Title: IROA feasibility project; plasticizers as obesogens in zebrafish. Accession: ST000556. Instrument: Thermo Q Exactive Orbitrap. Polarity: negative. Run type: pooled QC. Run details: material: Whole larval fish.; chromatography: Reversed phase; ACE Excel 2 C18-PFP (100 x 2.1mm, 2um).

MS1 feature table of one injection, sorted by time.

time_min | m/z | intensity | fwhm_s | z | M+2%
11.54 | 471.153 | 7.3e4 | 3 | 1 | -
11.56 | 437.293 | 1.1e5 | 2 | 1 | 7
11.57 | 213.114 | 2.5e5 | 3 | 1 | -
11.58 | 171.082 | 1.1e5 | 2 | 1 | -
11.58 | 301.201 | 6.8e4 | 3 | 1 | -
11.59 | 327.180 | 6.5e4 | 3 | 1 | -
11.60 | 373.223 | 8.8e4 | 4 | 1 | -
11.60 | 89.024 | 8.4e4 | 4 | - | -
11.61 | 299.186 | 1.2e5 | 2 | 1 | -
11.61 | 179.071 | 9.2e4 | 3 | - | -
11.62 | 164.927 | 9.1e4 | 55 | - | -
11.62 | 242.943 | 1.5e5 | 35 | - | -
11.62 | 248.091 | 8.3e4 | 2 | 1 | -
11.65 | 484.268 | 7.7e4 | 2 | 1 | -
11.65 | 397.221 | 1.1e5 | 4 | 1 | 4
11.66 | 253.144 | 1.7e5 | 4 | 1 | -
11.67 | 301.105 | 6.6e4 | 2 | 1 | -
11.67 | 481.280 | 4.0e5 | 2 | 1 | 5
11.70 | 329.196 | 4.3e5 | 3 | 1 | 3
11.70 | 373.223 | 1.2e5 | 3 | 1 | -
11.71 | 387.203 | 6.5e4 | 3 | 1 | -
11.72 | 399.203 | 1.1e5 | 2 | 1 | -
11.74 | 507.224 | 2.6e5 | 2 | 1 | 6
11.74 | 223.061 | 1.3e5 | 3 | 1 | -
11.75 | 213.114 | 8.0e4 | 3 | 1 | -
11.75 | 369.190 | 3.6e5 | 2 | 1 | 3
11.75 | 337.179 | 9.1e4 | 2 | 1 | 34
11.75 | 112.989 | 7.5e4 | 11 | - | -
11.76 | 92.007 | 8.6e4 | 40 | - | -
11.76 | 201.150 | 1.7e5 | 2 | 1 | -
11.76 | 491.189 | 9.1e4 | 3 | 1 | -
11.77 | 425.182 | 3.8e5 | 3 | 1 | 4
11.77 | 215.165 | 1.6e5 | 3 | 1 | -
11.77 | 311.185 | 1.0e5 | 3 | 1 | -
11.78 | 193.087 | 8.9e4 | 3 | 1 | -
11.78 | 89.024 | 8.6e4 | 10 | - | -
11.79 | 399.203 | 1.8e5 | 2 | 1 | -
11.80 | 445.245 | 1.1e5 | 5 | 1 | 9
11.81 | 253.144 | 1.2e5 | 3 | 1 | -
11.81 | 89.024 | 7.9e4 | 2 | - | -
11.82 | 583.256 | 2.5e5 | 3 | 1 | 8
11.84 | 89.024 | 7.5e4 | 1 | - | -
11.84 | 376.226 | 1.5e5 | 2 | 1 | -
11.85 | 257.176 | 8.7e4 | 3 | 1 | -
11.85 | 267.161 | 7.8e4 | 3 | 1 | -
11.85 | 287.223 | 1.9e5 | 2 | 1 | 3
11.86 | 301.201 | 2.5e5 | 3 | 1 | -
11.86 | 207.139 | 9.2e4 | 3 | 1 | -
11.87 | 347.161 | 2.3e5 | 3 | 1 | 3
11.87 | 273.087 | 1.2e5 | 2 | 1 | -
11.87 | 311.222 | 8.4e4 | 3 | 1 | -
11.87 | 89.024 | 8.0e4 | 3 | - | -
11.87 | 341.196 | 5.6e5 | 3 | 1 | 3
11.87 | 187.134 | 6.7e4 | 19 | 1 | -
11.87 | 201.992 | 6.6e4 | 3 | - | -
11.88 | 112.998 | 6.9e4 | 14 | - | -
11.89 | 92.025 | 6.8e4 | 11 | 1 | -
11.92 | 165.092 | 6.6e4 | 3 | 1 | -
11.93 | 401.216 | 2.0e5 | 3 | 1 | 4
11.93 | 89.024 | 8.0e4 | 5 | 1 | -
11.95 | 373.223 | 8.2e4 | 3 | 1 | -
11.95 | 92.025 | 6.5e4 | 14 | 1 | -
11.95 | 437.292 | 1.4e5 | 2 | 1 | 5
11.95 | 235.134 | 9.6e4 | 2 | 1 | -
11.96 | 391.286 | 1.3e5 | 3 | 1 | 6
11.96 | 387.239 | 8.0e4 | 4 | 1 | -
11.96 | 368.975 | 7.0e4 | 3 | 1 | -
11.97 | 309.074 | 4.1e5 | 3 | 1 | 2
11.97 | 413.217 | 1.2e5 | 7 | 1 | 5
12.01 | 309.170 | 2.4e5 | 3 | 1 | -
12.01 | 434.221 | 1.9e5 | 2 | 1 | 4
12.01 | 257.176 | 1.9e5 | 2 | 1 | -
12.04 | 213.149 | 2.0e5 | 3 | 1 | -
12.04 | 383.205 | 6.5e4 | 2 | 1 | -
12.06 | 343.213 | 2.7e5 | 2 | 1 | 3
12.06 | 366.900 | 9.5e4 | 3 | 1 | 96
12.07 | 505.204 | 1.3e5 | 3 | 1 | -
12.09 | 112.998 | 6.6e4 | 6 | - | -
12.11 | 365.061 | 1.1e5 | 3 | 1 | -
12.11 | 341.195 | 1.1e5 | 2 | 1 | -
12.11 | 169.065 | 7.8e4 | 2 | - | -
12.11 | 236.141 | 6.9e4 | 3 | 1 | -
12.11 | 361.163 | 2.8e5 | 2 | 1 | 2
12.11 | 236.105 | 1.2e5 | 2 | 1 | -
12.11 | 221.154 | 1.0e5 | 2 | 1 | -
12.11 | 158.037 | 7.9e4 | 2 | 1 | -
12.15 | 343.213 | 1.6e5 | 3 | 1 | -
12.15 | 335.112 | 1.2e5 | 2 | 1 | -
12.17 | 383.170 | 7.9e4 | 2 | 1 | -
12.17 | 89.024 | 8.1e4 | 17 | - | -
12.18 | 269.175 | 1.3e5 | 3 | 1 | -
12.19 | 227.129 | 2.5e5 | 3 | 1 | -
12.19 | 207.139 | 2.5e5 | 3 | 1 | -
12.19 | 85.004 | 7.8e4 | 25 | - | -
12.20 | 398.935 | 1.7e5 | 2 | 1 | 4
12.22 | 619.287 | 6.8e4 | 2 | 1 | 11
12.22 | 412.966 | 5.0e5 | 3 | 1 | 1
12.22 | 368.975 | 3.6e5 | 3 | 1 | -
12.22 | 346.974 | 7.2e4 | 3 | 1 | -
12.23 | 243.196 | 8.9e4 | 3 | 1 | -
12.24 | 383.206 | 9.3e4 | 2 | 1 | -
12.24 | 397.221 | 1.3e5 | 2 | 1 | -
12.27 | 313.239 | 7.7e4 | 3 | 1 | -
12.28 | 190.928 | 2.0e5 | 74 | - | -
12.30 | 437.292 | 3.3e5 | 2 | 1 | 5
12.32 | 441.249 | 1.5e5 | 3 | 1 | 6
12.32 | 411.201 | 6.8e4 | 2 | 1 | -
12.33 | 595.290 | 2.5e5 | 2 | 1 | 7
12.33 | 415.232 | 1.0e5 | 2 | 1 | 4
12.33 | 140.986 | 7.7e4 | 129 | - | -
12.34 | 435.296 | 1.3e5 | 2 | 1 | -
12.35 | 146.939 | 1.7e5 | 127 | - | -
12.35 | 619.287 | 5.2e5 | 2 | 1 | 7
12.38 | 309.170 | 1.1e5 | 5 | 1 | -
12.38 | 519.216 | 8.8e4 | 3 | 1 | 3
12.38 | 179.071 | 1.5e5 | 3 | 1 | -
12.41 | 391.286 | 5.1e5 | 3 | 1 | 5
12.41 | 437.291 | 2.3e5 | 2 | 1 | 5
12.41 | 146.966 | 8.5e4 | 24 | - | -
12.41 | 459.273 | 7.5e4 | 2 | 1 | 7
12.42 | 512.301 | 2.0e5 | 3 | 1 | 5
12.43 | 378.242 | 2.8e5 | 3 | 1 | 3
12.44 | 473.275 | 1.1e5 | 2 | 1 | 5
12.45 | 227.129 | 2.8e5 | 3 | 1 | 1
12.49 | 498.261 | 9.2e4 | 3 | 1 | 6
12.50 | 271.191 | 7.3e4 | 3 | 1 | -
12.51 | 309.170 | 2.3e5 | 3 | 1 | -
12.52 | 439.233 | 1.3e5 | 3 | 1 | -
12.52 | 429.248 | 8.7e4 | 3 | 1 | 5
12.53 | 297.152 | 2.0e5 | 9 | 1 | 5
12.53 | 225.150 | 8.4e4 | 3 | 1 | -
12.54 | 374.244 | 5.4e5 | 3 | 1 | 3
12.54 | 437.241 | 8.4e4 | 3 | 1 | -
12.54 | 785.476 | 7.6e4 | 2 | 1 | 42
12.54 | 441.249 | 1.1e5 | 4 | 1 | 8
12.58 | 191.108 | 3.5e5 | 3 | 1 | -
12.58 | 586.314 | 1.1e5 | 3 | 1 | 8
12.59 | 474.262 | 8.1e4 | 2 | 1 | 3
12.59 | 112.989 | 6.9e4 | 8 | - | -
12.59 | 580.288 | 1.4e5 | 3 | 1 | 7
12.61 | 307.115 | 1.1e5 | 3 | 1 | -
12.62 | 498.261 | 1.3e5 | 2 | 1 | 6
12.62 | 621.302 | 7.2e4 | 2 | 1 | 9
12.63 | 255.197 | 1.4e5 | 4 | 1 | -
12.64 | 180.973 | 1.9e5 | 73 | - | -
12.65 | 146.966 | 1.1e5 | 7 | - | -
12.65 | 171.139 | 1.1e5 | 3 | 1 | -
12.65 | 316.947 | 9.7e4 | 18 | 1 | -
12.65 | 104.954 | 8.0e4 | 73 | - | -
12.65 | 119.947 | 6.7e4 | 8 | - | -
12.66 | 248.960 | 1.7e5 | 37 | - | -
12.66 | 102.956 | 2.1e5 | 73 | - | -
12.67 | 129.976 | 1.5e5 | 8 | - | -
12.67 | 215.164 | 9.4e4 | 3 | 1 | -
12.67 | 538.316 | 1.9e5 | 3 | 1 | 5
12.68 | 311.185 | 4.9e5 | 2 | 1 | 3
12.68 | 562.314 | 3.3e5 | 2 | 1 | 6
12.68 | 89.024 | 7.7e4 | 26 | - | -
12.70 | 586.314 | 4.4e5 | 3 | 1 | 8
12.70 | 92.007 | 8.9e4 | 44 | - | -
12.70 | 329.233 | 3.3e5 | 2 | 1 | 4
12.70 | 909.516 | 1.9e5 | 2 | 1 | 15
12.70 | 506.262 | 1.3e5 | 2 | 1 | -
12.70 | 931.500 | 9.0e4 | 2 | 1 | -
12.70 | 528.244 | 6.7e4 | 2 | 1 | -
12.71 | 479.243 | 2.7e5 | 2 | 1 | 38
12.71 | 297.152 | 1.9e5 | 4 | - | -
12.71 | 162.839 | 9.4e4 | 4 | - | -
12.71 | 432.314 | 6.5e4 | 2 | 1 | -
12.72 | 315.254 | 1.5e5 | 2 | 1 | -
12.72 | 160.842 | 1.0e5 | 3 | - | -
12.72 | 85.004 | 8.6e4 | 77 | - | -
12.72 | 533.234 | 1.7e5 | 4 | 1 | 9
12.72 | 450.263 | 7.7e4 | 2 | 1 | -
12.73 | 239.129 | 1.1e5 | 3 | 1 | -
12.73 | 556.323 | 9.4e4 | 3 | 1 | -
12.73 | 286.145 | 4.0e5 | 2 | 1 | 3
12.74 | 239.164 | 1.1e5 | 2 | 1 | -
12.75 | 562.314 | 2.4e5 | 3 | 1 | 6
12.76 | 429.151 | 6.8e4 | 3 | 1 | -
12.77 | 361.163 | 4.6e5 | 3 | 1 | 3
12.78 | 449.255 | 4.0e5 | 3 | 1 | 5
12.79 | 315.254 | 3.7e5 | 2 | 1 | 3
12.79 | 597.306 | 1.2e5 | 3 | 1 | 8
12.79 | 91.022 | 8.2e4 | 3 | - | -
12.79 | 242.943 | 6.5e4 | 20 | - | -
12.81 | 89.024 | 7.4e4 | 1 | - | -
12.83 | 180.973 | 1.9e5 | 52 | - | -
12.83 | 606.303 | 1.6e5 | 3 | 1 | 7
12.83 | 528.288 | 7.0e4 | 3 | 1 | 34
12.84 | 129.976 | 1.7e5 | 25 | - | -
12.84 | 479.283 | 7.7e4 | 3 | 1 | 9
12.85 | 248.960 | 1.6e5 | 25 | - | -
12.87 | 309.175 | 2.0e5 | 2 | 1 | -
12.89 | 544.264 | 6.5e4 | 2 | 1 | -
12.90 | 249.149 | 9.5e4 | 3 | 1 | -
12.91 | 205.123 | 1.5e5 | 2 | 1 | -
12.91 | 273.111 | 1.3e5 | 2 | 1 | -
12.92 | 526.313 | 1.1e5 | 3 | 1 | 6
12.92 | 568.267 | 9.1e4 | 2 | 1 | 7
